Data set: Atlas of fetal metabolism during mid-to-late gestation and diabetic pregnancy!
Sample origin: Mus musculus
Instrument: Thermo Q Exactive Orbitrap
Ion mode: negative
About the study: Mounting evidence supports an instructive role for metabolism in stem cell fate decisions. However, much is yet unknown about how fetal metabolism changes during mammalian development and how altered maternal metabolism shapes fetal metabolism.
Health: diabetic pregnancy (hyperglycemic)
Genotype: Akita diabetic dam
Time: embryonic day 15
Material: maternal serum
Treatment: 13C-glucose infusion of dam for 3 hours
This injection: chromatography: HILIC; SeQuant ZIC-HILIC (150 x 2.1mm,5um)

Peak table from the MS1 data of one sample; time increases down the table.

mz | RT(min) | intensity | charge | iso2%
168.0484 | 8.21 | 4.9e4 | - | -
315.0982 | 8.21 | 4.8e4 | - | -
254.0329 | 8.21 | 4.1e4 | - | -
224.0220 | 8.26 | 4.1e5 | - | -
463.0953 | 8.26 | 1.7e5 | - | -
558.0615 | 8.26 | 1.2e5 | - | -
341.1075 | 8.26 | 1.0e5 | - | -
103.9973 | 8.26 | 8.9e4 | - | -
116.0337 | 8.26 | 7.5e4 | - | -
485.0644 | 8.26 | 5.7e4 | - | -
501.1186 | 8.26 | 5.3e4 | - | -
80.9731 | 8.26 | 4.4e4 | - | -
347.1277 | 8.26 | 3.9e4 | - | -
112.9840 | 8.26 | 3.8e4 | - | -
93.0161 | 8.26 | 3.8e4 | - | -
218.0294 | 8.26 | 3.6e4 | - | -
173.4952 | 8.31 | 5.5e5 | - | -
173.0075 | 8.31 | 5.3e5 | - | -
274.1034 | 8.31 | 4.3e5 | 1 | 21
229.0105 | 8.31 | 1.6e5 | - | -
255.0461 | 8.31 | 1.6e5 | - | -
174.0110 | 8.31 | 1.3e5 | - | -
371.0813 | 8.31 | 1.2e5 | 1 | -
547.1353 | 8.31 | 1.1e5 | 1 | -
483.1080 | 8.31 | 9.9e4 | - | -
662.0587 | 8.31 | 9.2e4 | - | -
505.0774 | 8.31 | 9.1e4 | 1 | -
190.9887 | 8.31 | 9.0e4 | - | -
521.0546 | 8.31 | 7.4e4 | - | -
175.0145 | 8.31 | 6.6e4 | - | -
373.0634 | 8.31 | 5.2e4 | - | -
379.0668 | 8.31 | 4.9e4 | - | -
861.1937 | 8.31 | 4.9e4 | - | -
285.9880 | 8.31 | 3.7e4 | - | -
154.0857 | 8.31 | 3.3e4 | - | -
172.9964 | 8.37 | 5.2e5 | 1 | -
87.0071 | 8.37 | 5.2e5 | 1 | -
112.0387 | 8.37 | 4.6e5 | - | -
111.0071 | 8.37 | 4.0e5 | 1 | -
190.0164 | 8.37 | 3.7e5 | - | -
85.0279 | 8.37 | 2.4e5 | - | -
194.0284 | 8.37 | 2.2e5 | 1 | 13
173.9939 | 8.37 | 2.0e5 | - | -
99.0071 | 8.37 | 1.8e5 | - | -
294.9922 | 8.37 | 1.6e5 | - | -
115.0487 | 8.37 | 1.2e5 | - | -
191.0485 | 8.37 | 9.6e4 | - | -
216.0693 | 8.37 | 8.4e4 | - | -
190.9916 | 8.37 | 8.3e4 | - | -
260.0220 | 8.37 | 8.2e4 | - | -
363.0317 | 8.37 | 8.0e4 | - | -
191.0873 | 8.37 | 8.0e4 | - | -
113.0421 | 8.37 | 7.8e4 | - | -
83.0123 | 8.37 | 7.5e4 | - | -
134.0345 | 8.37 | 6.6e4 | - | -
661.0602 | 8.37 | 6.5e4 | - | -
191.0096 | 8.37 | 6.4e4 | - | -
381.0421 | 8.37 | 6.4e4 | - | -
147.0748 | 8.37 | 6.0e4 | - | -
563.1124 | 8.37 | 5.7e4 | - | -
129.0335 | 8.37 | 5.7e4 | - | -
355.0505 | 8.37 | 4.9e4 | - | -
167.0561 | 8.37 | 4.7e4 | - | -
182.9286 | 8.37 | 4.3e4 | - | -
403.0977 | 8.37 | 4.2e4 | - | -
129.0569 | 8.37 | 4.0e4 | - | -
377.1014 | 8.37 | 3.9e4 | - | -
293.9963 | 8.37 | 3.8e4 | - | -
171.0647 | 8.37 | 3.1e4 | - | -
127.0496 | 8.37 | 3.1e4 | - | -
147.0337 | 8.37 | 3.0e4 | - | -
190.9815 | 8.37 | 2.7e4 | - | -
208.0449 | 8.37 | 2.7e4 | - | -
166.0130 | 8.42 | 2.6e5 | - | -
165.0388 | 8.42 | 2.5e5 | - | -
313.0037 | 8.42 | 1.7e5 | - | -
197.0384 | 8.42 | 1.5e5 | - | -
397.0775 | 8.42 | 1.0e5 | - | -
152.0450 | 8.42 | 9.8e4 | - | -
212.0391 | 8.42 | 8.3e4 | - | -
122.0231 | 8.42 | 8.1e4 | - | -
215.0492 | 8.42 | 6.4e4 | - | -
389.0920 | 8.42 | 6.3e4 | - | -
337.0399 | 8.42 | 5.7e4 | - | -
404.0654 | 8.42 | 5.5e4 | - | -
323.0269 | 8.42 | 5.2e4 | - | -
312.0068 | 8.42 | 4.3e4 | - | -
114.0454 | 8.42 | 4.1e4 | - | -
217.0147 | 8.42 | 3.8e4 | - | -
407.0753 | 8.42 | 3.3e4 | - | -
346.0541 | 8.42 | 3.2e4 | - | -
382.0439 | 8.42 | 3.1e4 | - | -
151.0417 | 8.42 | 2.9e4 | - | -
396.0815 | 8.42 | 2.6e4 | - | -
210.0271 | 8.47 | 2.0e5 | - | -
120.0108 | 8.47 | 8.2e4 | - | -
461.0790 | 8.47 | 8.1e4 | - | -
175.0233 | 8.47 | 8.0e4 | - | -
553.0739 | 8.47 | 7.3e4 | - | -
258.0372 | 8.47 | 7.0e4 | - | -
190.9490 | 8.47 | 6.5e4 | - | -
191.0898 | 8.47 | 6.5e4 | - | -
569.0514 | 8.47 | 5.0e4 | - | -
129.0018 | 8.47 | 4.6e4 | - | -
563.1840 | 8.47 | 4.2e4 | - | -
389.9833 | 8.47 | 4.1e4 | - | -
255.0586 | 8.47 | 4.0e4 | - | -
422.0760 | 8.47 | 3.9e4 | - | -
208.9960 | 8.47 | 3.2e4 | - | -
129.0127 | 8.47 | 2.8e4 | - | -
343.0445 | 8.47 | 2.5e4 | - | -
208.9492 | 8.47 | 2.3e4 | - | -
135.0282 | 8.53 | 2.0e5 | - | -
390.9797 | 8.53 | 1.7e5 | 1 | -
150.0382 | 8.53 | 1.4e5 | - | -
168.9892 | 8.53 | 1.2e5 | - | -
372.9690 | 8.53 | 1.0e5 | - | -
253.0488 | 8.53 | 8.9e4 | - | -
260.9916 | 8.53 | 6.6e4 | - | -
146.9809 | 8.53 | 6.3e4 | - | -
120.0277 | 8.53 | 5.6e4 | - | -
361.0164 | 8.53 | 5.0e4 | - | -
239.0584 | 8.53 | 4.5e4 | - | -
606.0718 | 8.53 | 3.9e4 | - | -
260.9980 | 8.53 | 3.7e4 | - | -
94.9914 | 8.53 | 3.6e4 | - | -
371.9726 | 8.53 | 2.7e4 | - | -
171.9991 | 8.53 | 2.7e4 | - | -
95.0035 | 8.53 | 2.2e4 | - | -
353.1476 | 8.58 | 3.7e5 | - | -
259.0119 | 8.58 | 7.4e4 | - | -
382.9941 | 8.58 | 7.0e4 | - | -
352.1443 | 8.58 | 6.5e4 | - | -
261.0273 | 8.58 | 5.2e4 | - | -
251.0026 | 8.58 | 5.1e4 | - | -
364.9834 | 8.58 | 5.0e4 | - | -
545.1736 | 8.58 | 4.1e4 | - | -
328.9799 | 8.58 | 3.4e4 | - | -
667.2062 | 8.58 | 3.3e4 | - | -
310.9989 | 8.58 | 3.1e4 | - | -
213.0003 | 8.58 | 2.6e4 | - | -
229.0922 | 8.58 | 2.5e4 | - | -
335.1371 | 8.58 | 2.4e4 | - | -
398.1285 | 8.63 | 2.1e5 | - | -
182.9539 | 8.63 | 9.1e4 | - | -
172.9564 | 8.63 | 5.9e4 | - | -
515.0948 | 8.63 | 5.7e4 | 1 | -
531.0726 | 8.63 | 3.8e4 | - | -
315.1019 | 8.63 | 3.5e4 | - | -
314.8924 | 8.63 | 3.3e4 | - | -
198.9528 | 8.63 | 3.3e4 | - | -
152.9789 | 8.63 | 3.0e4 | - | -
515.0606 | 8.63 | 2.7e4 | - | -
184.0598 | 8.63 | 2.5e4 | - | -
666.0717 | 8.63 | 2.3e4 | - | -
527.0590 | 8.63 | 2.2e4 | - | -
100.9840 | 8.69 | 2.5e5 | - | -
239.0329 | 8.69 | 9.5e4 | - | -
145.0314 | 8.69 | 6.6e4 | - | -
144.9738 | 8.69 | 3.7e4 | - | -
313.1698 | 8.69 | 3.3e4 | - | -
94.9545 | 8.69 | 3.2e4 | - | -
308.1537 | 8.69 | 3.0e4 | - | -
238.1073 | 8.69 | 2.4e4 | - | -
399.0221 | 8.69 | 2.4e4 | - | -
102.0261 | 8.74 | 3.4e5 | - | -
148.0226 | 8.74 | 2.0e5 | - | -
347.0381 | 8.74 | 1.7e5 | - | -
103.0295 | 8.74 | 1.3e5 | - | -
196.0439 | 8.74 | 6.5e4 | - | -
199.0540 | 8.74 | 5.5e4 | - | -
100.0388 | 8.74 | 2.1e4 | - | -
277.0319 | 8.79 | 2.4e5 | - | -
274.1399 | 8.79 | 1.6e5 | - | -
431.0141 | 8.79 | 1.2e5 | - | -
242.9899 | 8.79 | 1.1e5 | - | -
283.0519 | 8.79 | 6.2e4 | - | -
403.0737 | 8.79 | 5.1e4 | - | -
103.0020 | 8.85 | 5.1e5 | 1 | -
288.9956 | 8.85 | 5.0e5 | - | -
96.9424 | 8.85 | 4.8e5 | - | -
96.9585 | 8.85 | 4.3e5 | - | -
334.8781 | 8.85 | 3.5e5 | - | -
96.9927 | 8.85 | 3.4e5 | - | -
194.8721 | 8.85 | 2.0e5 | - | -
221.0587 | 8.85 | 1.4e5 | - | -
432.8545 | 8.85 | 1.2e5 | - | -
96.9559 | 8.85 | 1.1e5 | - | -
291.0114 | 8.85 | 9.8e4 | - | -
194.9953 | 8.85 | 6.7e4 | - | -
525.9394 | 8.85 | 5.4e4 | - | -
210.0063 | 8.85 | 3.5e4 | - | -
180.9505 | 8.85 | 3.5e4 | - | -
552.8001 | 8.85 | 2.9e4 | - | -
205.1584 | 8.85 | 2.6e4 | - | -
427.0051 | 8.90 | 5.3e5 | 1 | -
136.0221 | 8.90 | 3.8e5 | - | -
414.8440 | 8.90 | 3.7e5 | - | -
158.9237 | 8.90 | 2.0e5 | - | -
586.8513 | 8.90 | 2.0e5 | - | -
